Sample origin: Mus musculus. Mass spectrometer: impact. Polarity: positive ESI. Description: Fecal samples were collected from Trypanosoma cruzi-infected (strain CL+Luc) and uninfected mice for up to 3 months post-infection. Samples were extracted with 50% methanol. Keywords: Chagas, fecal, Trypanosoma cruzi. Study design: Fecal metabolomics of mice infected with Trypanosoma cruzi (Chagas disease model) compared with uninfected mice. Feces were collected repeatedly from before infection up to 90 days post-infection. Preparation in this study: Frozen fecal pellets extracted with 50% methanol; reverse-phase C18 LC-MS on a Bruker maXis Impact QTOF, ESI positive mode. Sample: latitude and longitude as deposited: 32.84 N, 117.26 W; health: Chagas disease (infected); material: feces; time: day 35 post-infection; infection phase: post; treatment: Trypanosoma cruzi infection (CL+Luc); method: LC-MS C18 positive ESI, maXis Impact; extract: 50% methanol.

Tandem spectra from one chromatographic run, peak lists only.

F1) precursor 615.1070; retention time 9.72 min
strong (>30%): 87.0484 108.0904 117.0967 157.1266 175.1365 233.1781 389.2529 447.2927 449.2754 505.3348

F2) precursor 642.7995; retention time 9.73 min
strong (>30%): 639.0865 639.4226 639.7569 640.4424
medium (5-30%): 117.0950 389.2531 447.2930 505.3380 640.0929 640.9460

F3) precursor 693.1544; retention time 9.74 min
strong (>30%): 87.0486 89.0645 99.0851 115.0802 117.0951 133.0901 175.1362 419.2612 690.4540 691.4813

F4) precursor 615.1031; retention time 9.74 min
strong (>30%): 87.0494 108.0907 115.0797 117.0957 157.1262 175.1365 389.2516 447.2962 505.3305 563.3810

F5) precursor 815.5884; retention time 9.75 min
strong (>30%): 117.0953 175.1360 233.1768 389.2541 447.2957 505.3356 563.3814 621.4178 679.4606 737.5024

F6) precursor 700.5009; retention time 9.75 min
strong (>30%): 117.0949 175.1372 393.2152 447.2885 644.4301 678.4540 697.4557 697.7900 698.1252 698.4594

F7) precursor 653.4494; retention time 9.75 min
strong (>30%): 117.0948 133.0896 175.1368 389.2535 447.2971 505.3328 629.4250 629.7551 630.0967 650.4188

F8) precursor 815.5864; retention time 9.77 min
strong (>30%): 117.0953 186.1283 389.2516 447.2939 505.3348 563.3766 621.4190 679.4609 737.5016 756.8337

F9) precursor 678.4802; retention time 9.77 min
strong (>30%): 117.0956 175.1367 675.4393 675.6907 675.9387 676.1939 676.4444
medium (5-30%): 99.0856 233.1797 447.2941

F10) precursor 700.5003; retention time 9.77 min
strong (>30%): 117.0961 389.2520 447.2916 505.3305 678.1183 678.4569 678.7912 697.4564 697.7867 698.1209

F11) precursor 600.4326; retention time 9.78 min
strong (>30%): 87.0486 115.0794 117.0952 157.1254 175.1355 233.1794 389.2557 447.2933 505.3356 563.3735

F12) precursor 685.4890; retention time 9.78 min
strong (>30%): 99.0849 117.0954 133.0899 175.1366 447.2878 505.3288 682.7792 683.1140 683.4481 683.7867

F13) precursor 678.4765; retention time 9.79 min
strong (>30%): 87.0496 99.0849 117.0952 133.0900 175.1368 389.2506 675.4383 675.6897 675.9417 676.1862

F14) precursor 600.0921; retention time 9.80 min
strong (>30%): 87.0490 108.0898 117.0953 157.1264 175.1368 233.1781 389.2545 447.2946 505.3351 563.3763

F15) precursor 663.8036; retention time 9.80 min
strong (>30%): 99.0848 108.0906 115.0803 117.0951 133.0909 157.1267 175.1376 361.2209 563.3771 661.4235

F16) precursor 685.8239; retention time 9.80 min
strong (>30%): 117.0949 175.1358 389.2465 447.2905 505.3259 563.3718 663.4402 663.7803 682.7831 683.4464

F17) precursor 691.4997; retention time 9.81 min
strong (>30%): 687.7854 688.1214 688.4547 688.7923
medium (5-30%): 117.0952 389.2483 447.2874 505.3323 563.3733 621.4200

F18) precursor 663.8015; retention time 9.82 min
strong (>30%): 87.0494 99.0844 108.0913 117.0945 133.0896 157.1256 175.1373 233.1770 447.2939 505.3327

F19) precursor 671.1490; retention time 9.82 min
strong (>30%): 117.0946 175.1367 389.2522 396.2435 447.2944 505.3335 668.1042 668.4364 668.7770 669.4662

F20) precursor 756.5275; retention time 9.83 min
strong (>30%): 99.0853 115.0799 117.0953 175.1370 409.2675 438.2907 447.2915 467.3110 496.3312 496.8319

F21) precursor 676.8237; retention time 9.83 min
strong (>30%): 673.1091 673.4472 673.7823 674.1158 674.2061 674.4550
medium (5-30%): 117.0954 175.1364 505.3349 673.9518

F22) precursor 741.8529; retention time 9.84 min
strong (>30%): 87.0488 99.0850 115.0798 117.0952 133.0907 175.1372 177.1170 233.1789 447.2870 739.4801

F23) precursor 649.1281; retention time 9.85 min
strong (>30%): 87.0487 108.0908 115.0795 117.0953 175.1367 233.1777 389.2513 447.2939 647.4476
medium (5-30%): 563.3761

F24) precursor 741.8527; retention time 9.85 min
strong (>30%): 115.0802 117.0954 133.0896 175.1360 177.1163 233.1795 687.4561 687.7906 693.1314 739.4935

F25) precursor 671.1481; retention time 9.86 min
strong (>30%): 117.0959 175.1361 367.2243 389.2511 447.2949 454.2859 505.3356 648.7717 649.1050 669.4683

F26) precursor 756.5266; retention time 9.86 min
strong (>30%): 99.0849 117.0956 175.1382 380.2508 409.2719 438.2885 467.3110 496.3335 525.3555 741.5021

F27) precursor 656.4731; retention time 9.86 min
strong (>30%): 117.0952 175.1368 389.2531 447.2954 653.4249 653.6777 653.7634 653.9290 654.0992 654.1775

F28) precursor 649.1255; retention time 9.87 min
strong (>30%): 108.0908 115.0796 117.0954 133.0901 157.1271 175.1358 389.2541 447.2952 505.3336 621.4189

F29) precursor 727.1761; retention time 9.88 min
strong (>30%): 87.0491 115.0800 117.0959 133.0898 157.1262 175.1368 233.1788 672.7842 723.4836 725.4713

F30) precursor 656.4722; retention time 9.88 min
strong (>30%): 117.0953 175.1382 389.2527 403.2503 447.2950 505.3361 653.4282 653.6785 654.1007 654.4399
